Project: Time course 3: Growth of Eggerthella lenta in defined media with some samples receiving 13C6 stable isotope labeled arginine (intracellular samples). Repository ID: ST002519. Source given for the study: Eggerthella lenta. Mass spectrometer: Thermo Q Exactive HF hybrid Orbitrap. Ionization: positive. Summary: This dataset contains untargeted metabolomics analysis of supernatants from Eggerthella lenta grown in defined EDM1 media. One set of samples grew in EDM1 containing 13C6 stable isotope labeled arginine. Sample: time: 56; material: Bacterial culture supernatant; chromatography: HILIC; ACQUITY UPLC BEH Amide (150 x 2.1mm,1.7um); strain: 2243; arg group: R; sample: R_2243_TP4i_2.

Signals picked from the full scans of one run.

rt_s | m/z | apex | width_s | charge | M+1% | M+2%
2 | 123.0793 | 3.1e5 | 2 | - | - | -
2 | 82.0527 | 1.5e5 | 2 | - | - | -
2 | 124.0871 | 8.1e4 | 2 | - | - | -
2 | 214.0898 | 5.4e4 | 1 | - | - | -
9 | 123.0793 | 7.7e4 | 2 | - | - | -
9 | 214.0899 | 6.4e4 | 2 | - | - | -
15 | 123.0792 | 3.1e5 | 2 | - | - | -
16 | 214.0898 | 1.2e5 | 3 | - | - | -
43 | 123.0792 | 4.3e4 | 1 | - | - | -
62 | 143.1544 | 6.5e5 | 2 | - | - | -
62 | 166.1230 | 6.4e5 | 2 | - | - | -
63 | 290.1965 | 6.7e5 | 3 | - | - | -
63 | 114.9564 | 5.5e5 | 5 | - | - | -
63 | 244.8671 | 4.9e5 | 4 | - | - | -
63 | 96.9720 | 4.3e5 | 7 | - | - | -
63 | 112.9560 | 4.2e5 | 7 | - | - | -
63 | 272.2587 | 4.2e5 | 3 | - | - | -
63 | 405.8247 | 4.2e5 | 5 | - | - | -
63 | 182.9622 | 4.2e5 | 7 | - | - | -
63 | 366.7984 | 4.1e5 | 3 | - | - | -
63 | 142.9558 | 3.7e5 | 12 | - | - | -
63 | 390.7979 | 3.3e5 | 7 | - | - | -
63 | 314.0147 | 2.8e5 | 8 | - | - | -
63 | 316.7974 | 2.8e5 | 4 | - | - | -
63 | 536.7279 | 1.9e5 | 4 | - | - | -
63 | 115.0682 | 6.7e5 | 2 | - | - | -
63 | 135.0807 | 6.1e5 | 2 | - | - | -
63 | 142.9914 | 5.8e5 | 45 | - | - | -
63 | 98.9693 | 5.6e5 | 6 | - | - | -
63 | 138.0916 | 5.4e5 | 4 | - | - | -
63 | 116.9720 | 5.2e5 | 5 | - | - | -
63 | 111.9685 | 4.5e5 | 12 | - | - | -
63 | 100.9569 | 4.2e5 | 3 | - | - | -
63 | 303.9043 | 4.1e5 | 3 | - | - | -
63 | 96.9610 | 3.8e5 | 10 | - | - | -
63 | 431.8241 | 3.3e5 | 6 | - | - | -
63 | 182.9938 | 3.2e5 | 6 | - | - | -
63 | 214.9724 | 3.1e5 | 2 | - | - | -
63 | 89.9400 | 2.9e5 | 7 | - | - | -
63 | 88.9321 | 2.9e5 | 7 | - | - | -
63 | 306.9023 | 2.5e5 | 3 | - | - | -
63 | 126.9676 | 1.9e5 | 8 | - | - | -
63 | 202.1228 | 1.8e5 | 4 | - | - | -
63 | 125.0963 | 1.7e5 | 4 | - | - | -
63 | 394.3531 | 1.3e5 | 3 | - | - | -
63 | 182.9394 | 1.3e5 | 17 | - | - | -
64 | 199.1334 | 4.8e5 | 2 | - | - | -
64 | 130.1229 | 4.2e5 | 3 | - | - | -
64 | 182.9758 | 4.1e5 | 6 | - | - | -
64 | 107.0856 | 3.7e5 | 3 | - | - | -
64 | 136.0759 | 2.9e5 | 5 | - | - | -
64 | 164.1073 | 2.7e5 | 3 | - | - | -
64 | 113.0599 | 2.6e5 | 5 | - | - | -
64 | 158.9725 | 2.5e5 | 17 | - | - | -
64 | 131.1181 | 1.3e5 | 4 | - | - | -
64 | 174.1280 | 1.1e5 | 4 | - | - | -
65 | 336.2385 | 5.5e5 | 4 | - | - | -
65 | 291.1802 | 4.1e5 | 2 | - | - | -
65 | 105.0700 | 3.3e5 | 4 | - | - | -
65 | 214.0653 | 3.1e5 | 6 | - | - | -
65 | 214.0364 | 2.7e5 | 6 | - | - | -
65 | 208.1339 | 2.2e5 | 2 | - | - | -
65 | 114.9643 | 1.9e5 | 6 | - | - | -
66 | 214.1089 | 6.7e5 | 6 | - | - | -
66 | 246.1705 | 4.1e5 | 4 | - | - | -
66 | 196.1594 | 2.2e5 | 5 | - | - | -
66 | 498.4004 | 2.1e5 | 3 | - | - | -
66 | 147.9522 | 1.7e5 | 6 | - | - | -
66 | 97.0649 | 6.6e5 | 3 | - | - | -
66 | 433.3327 | 6.1e5 | 2 | - | - | -
66 | 326.2542 | 5.9e5 | 2 | - | - | -
66 | 95.0857 | 4.7e5 | 3 | - | - | -
66 | 211.1333 | 4.7e5 | 3 | - | - | -
66 | 155.1069 | 4.5e5 | 3 | - | - | -
66 | 115.0755 | 4.2e5 | 3 | - | - | -
66 | 121.1013 | 3.8e5 | 5 | - | - | -
66 | 174.1128 | 3.6e5 | 2 | - | - | -
66 | 229.1440 | 3.5e5 | 2 | - | - | -
66 | 99.0805 | 3.0e5 | 3 | - | - | -
66 | 129.9588 | 2.6e5 | 46 | - | - | -
66 | 408.7879 | 1.6e5 | 3 | - | - | -
66 | 112.0181 | 1.4e5 | 4 | - | - | -
66 | 220.1331 | 1.4e5 | 5 | - | - | -
66 | 206.1178 | 1.2e5 | 5 | - | - | -
67 | 790.5900 | 6.2e5 | 3 | - | - | -
67 | 476.2648 | 6.0e5 | 2 | - | - | -
67 | 73.0649 | 5.8e5 | 3 | - | - | -
67 | 210.1708 | 5.0e5 | 2 | - | - | -
67 | 309.3267 | 4.9e5 | 2 | - | - | -
67 | 477.3591 | 4.9e5 | 2 | - | - | -
67 | 111.0204 | 4.9e5 | 4 | - | - | -
67 | 163.9907 | 4.8e5 | 2 | - | - | -
67 | 117.0911 | 4.6e5 | 4 | - | - | -
67 | 776.5739 | 4.5e5 | 2 | - | - | -
67 | 109.1013 | 4.1e5 | 3 | - | - | -
67 | 125.0598 | 4.0e5 | 2 | - | - | -
67 | 112.0758 | 3.7e5 | 7 | - | - | -
67 | 99.0136 | 3.7e5 | 3 | - | - | -
67 | 154.9904 | 3.7e5 | 4 | - | - | -
67 | 224.0124 | 3.5e5 | 28 | - | - | -
